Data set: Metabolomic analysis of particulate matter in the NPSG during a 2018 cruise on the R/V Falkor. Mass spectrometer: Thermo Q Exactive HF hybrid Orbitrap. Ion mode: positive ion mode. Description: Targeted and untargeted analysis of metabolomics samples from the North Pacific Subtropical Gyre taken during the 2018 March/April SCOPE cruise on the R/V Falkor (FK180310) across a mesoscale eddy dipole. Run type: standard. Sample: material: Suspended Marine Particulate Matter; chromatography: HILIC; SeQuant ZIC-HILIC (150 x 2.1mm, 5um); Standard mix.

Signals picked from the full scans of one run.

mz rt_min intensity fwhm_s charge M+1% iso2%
396.970 15.98 8.2e4 204 - - -
437.997 15.98 5.0e4 110 - - -
270.011 16.00 8.0e4 269 - - -
233.980 16.00 6.5e4 120 - - -
165.064 16.02 5.1e4 22 - - -
95.050 16.08 8.2e4 11 - - -
314.997 16.09 1.3e5 315 - - -
269.010 16.11 2.5e5 402 - - -
202.997 16.11 1.3e5 5 - - -
95.546 16.12 4.2e4 72 - - -
84.064 16.15 4.3e4 96 - - -
163.033 16.15 4.2e4 80 - - -
284.988 16.17 5.5e4 223 - - -
249.185 16.17 4.0e4 36 - - -
64.016 16.20 4.5e4 81 - - -
94.546 16.23 2.7e5 25 - - -
271.008 16.23 8.0e4 206 - - -
232.984 16.23 5.4e4 115 - - -
191.957 16.23 4.0e4 20 - - -
95.050 16.27 8.8e4 8 - - -
130.933 16.27 6.0e4 305 - - -
103.051 16.32 4.9e4 53 - - -
192.954 16.34 4.1e4 193 - - -
501.914 16.44 6.7e4 265 - - -
98.978 16.44 5.2e4 74 - - -
143.107 16.44 4.3e4 341 - - -
241.107 16.44 3.9e4 175 - - -
156.983 16.49 7.7e4 302 - - -
85.077 16.52 4.8e4 26 - - -
218.003 16.52 4.6e4 233 - - -
143.154 16.52 4.0e4 50 - - -
167.071 16.60 5.0e4 141 - - -
437.996 16.61 4.2e4 14 - - -
95.049 16.66 1.1e5 5 - - -
118.986 16.67 4.2e4 46 - - -
105.066 16.69 4.0e4 13 - - -
234.185 16.72 3.9e4 10 - - -
94.546 16.73 2.6e5 54 - - -
127.075 16.76 1.5e5 130 - - -
95.050 16.76 9.5e4 11 - - -
145.108 16.81 4.3e4 24 - - -
147.113 16.84 1.6e5 21 - - -
84.081 16.84 5.5e4 28 - - -
88.051 16.84 5.1e4 303 - - -
100.040 16.86 4.0e4 67 - - -
168.102 16.87 3.8e4 67 - - -
237.148 16.90 5.2e4 206 - - -
95.546 16.92 3.9e4 21 - - -
95.050 16.93 1.1e5 9 - - -
249.185 17.01 4.0e4 254 - - -
128.107 17.07 4.0e4 94 - - -
95.050 17.13 1.1e5 8 - - -
137.056 17.13 4.0e4 53 - - -
73.077 17.13 3.9e4 18 - - -
95.050 17.18 1.1e5 10 - - -
217.006 17.18 5.2e4 220 - - -
160.012 17.19 1.7e5 401 - - -
216.005 17.19 1.1e5 189 - - -
179.143 17.21 3.8e4 115 - - -
116.988 17.22 1.2e5 68 - - -
176.025 17.22 7.1e4 394 - - -
224.037 17.27 4.2e4 209 - - -
437.997 17.38 4.0e4 53 - - -
94.546 17.41 2.5e5 8 - - -
95.546 17.41 4.1e4 61 - - -
138.027 17.44 4.3e4 70 - - -
122.547 17.45 4.5e4 28 - - -
163.033 17.47 4.3e4 49 - - -
167.068 17.51 5.6e4 33 - - -
238.115 17.56 3.8e4 15 - - -
130.098 17.57 3.9e4 39 - - -
94.546 17.59 2.6e5 28 - - -
165.113 17.71 3.8e4 178 - - -
191.957 17.73 3.9e4 90 - - -
234.185 17.74 5.7e4 11 - - -
103.051 17.74 4.1e4 75 - - -
96.056 17.74 4.0e4 37 - - -
95.050 17.82 1.0e5 8 - - -
297.049 17.83 4.8e4 118 - - -
277.199 17.83 4.7e4 297 - - -
309.041 17.85 5.4e4 69 - - -
152.082 17.86 4.3e4 194 - - -
60.064 17.90 4.5e4 122 - - -
115.123 17.93 5.2e4 277 - - -
94.546 17.96 2.1e5 17 - - -
142.048 17.99 4.2e4 21 - - -
318.112 18.00 7.4e4 327 - - -
137.056 18.00 3.8e4 8 - - -
112.087 18.03 3.9e4 201 - - -
294.191 18.05 3.9e4 99 - - -
128.107 18.05 3.7e4 28 - - -
95.050 18.08 1.0e5 8 - - -
498.950 18.09 3.8e4 35 - - -
146.078 18.16 4.0e4 16 - - -
127.112 18.19 4.9e4 320 - - -
503.912 18.19 3.8e4 33 - - -
94.546 18.20 2.5e5 48 - - -
119.036 18.20 6.0e4 296 - - -
142.086 18.22 4.1e4 97 - - -
87.056 18.23 5.4e4 540 - - -
280.263 18.28 1.6e5 220 - - -
270.279 18.28 4.1e4 103 - - -
95.050 18.42 1.0e5 13 - - -
71.030 18.45 3.9e4 79 - - -
212.074 18.52 8.6e4 64 - - -
140.997 18.52 6.5e4 348 - - -
234.185 18.52 6.5e4 11 - - -
142.123 18.52 3.8e4 140 - - -
95.050 18.54 1.2e5 7 - - -
95.546 18.60 4.4e4 46 - - -
95.050 18.63 1.2e5 9 - - -
103.051 18.65 4.0e4 99 - - -
75.100 18.66 1.7e5 435 - - -
228.232 18.74 4.5e4 316 - - -
95.050 18.78 1.1e5 7 - - -
152.057 18.78 4.3e4 230 - - -
134.999 18.84 9.6e4 130 - - -
95.050 18.95 1.1e5 10 - - -
253.965 19.01 6.0e4 10 - - -
95.050 19.04 1.1e5 18 - - -
216.969 19.12 3.9e4 18 - - -
94.546 19.15 2.2e5 31 - - -
101.028 19.18 8.2e4 293 - - -
179.143 19.18 3.8e4 77 - - -
213.160 19.29 3.9e4 166 - - -
212.938 19.30 5.7e4 166 - - -
196.961 19.33 5.0e4 297 - - -
111.067 19.33 4.2e4 87 - - -
103.087 19.37 6.2e4 24 - - -
214.971 19.40 7.2e4 211 - - -
95.050 19.50 1.2e5 13 - - -
142.123 19.52 3.9e4 88 - - -
95.050 19.58 1.2e5 9 - - -
95.050 19.70 1.1e5 5 - - -
238.951 19.72 6.6e4 112 - - -
154.948 19.76 8.0e4 148 - - -
370.895 19.78 3.8e4 30 - - -
142.048 19.79 3.8e4 124 - - -
95.050 19.81 1.1e5 6 - - -
122.970 19.86 5.5e4 34 - - -
303.959 19.87 6.8e4 102 - - -
95.050 19.92 1.0e5 12 - - -
292.908 19.93 5.0e4 45 - - -
303.926 19.93 4.6e4 95 - - -
221.023 19.98 9.5e4 104 - - -
350.899 19.98 4.8e4 49 - - -
221.987 19.98 4.5e4 87 - - -
304.922 19.99 5.1e4 78 - - -
223.987 20.01 1.1e5 123 - - -
202.922 20.01 5.0e4 27 - - -
228.069 20.03 5.4e4 286 - - -
167.067 20.03 5.2e4 74 - - -
137.056 20.03 4.2e4 68 - - -
187.945 20.04 4.6e4 32 - - -
302.925 20.06 1.2e5 99 - - -
165.064 20.06 4.5e4 89 - - -
286.924 20.06 4.0e4 47 - - -
188.942 20.07 4.3e4 78 - - -
220.990 20.07 4.0e4 72 - - -
328.904 20.09 5.1e4 62 - - -
127.075 20.10 9.0e4 24 - - -
95.050 20.12 1.1e5 6 - - -
94.546 20.16 2.4e5 105 - - -
95.049 20.18 9.0e4 4 - - -
122.970 20.18 5.9e4 13 - - -
318.902 20.18 3.8e4 63 - - -
138.028 20.24 4.3e4 66 - - -
237.954 20.29 7.1e4 104 - - -
122.970 20.30 5.3e4 16 - - -
103.051 20.30 4.4e4 59 - - -
198.007 20.32 8.5e4 154 - - -
179.997 20.32 8.2e4 124 - - -
195.974 20.33 9.3e4 112 - - -
95.050 20.35 1.2e5 15 - - -
238.988 20.44 1.1e5 157 - - -
122.547 20.48 4.1e4 20 - - -
236.953 20.50 1.7e5 109 - - -
237.987 20.52 2.6e5 355 - - -
267.976 20.52 6.5e4 112 - - -
104.908 20.52 5.9e4 422 - - -
151.035 20.55 4.2e4 143 - - -
239.985 20.59 1.1e5 357 - - -
120.033 20.67 7.0e4 298 - - -
130.967 20.72 6.2e4 138 - - -
121.966 20.73 1.5e5 315 - - -
127.075 20.82 9.5e4 48 - - -
95.050 20.85 1.3e5 29 - - -
143.030 20.93 1.8e5 299 - - -
98.978 20.96 3.8e4 23 - - -
95.050 20.98 1.2e5 6 - - -
368.897 20.99 9.7e4 10 1 38 41
434.869 21.01 4.9e4 6 - - -
219.989 21.07 1.6e5 17 - - -
487.832 21.07 3.8e4 4 - - -
137.984 21.08 2.3e5 22 - - -
220.920 21.08 1.3e5 19 - - -
222.953 21.08 1.2e5 16 - - -
196.973 21.08 7.6e4 47 - - -
221.987 21.08 5.7e4 16 - - -
204.942 21.08 5.5e4 16 - - -
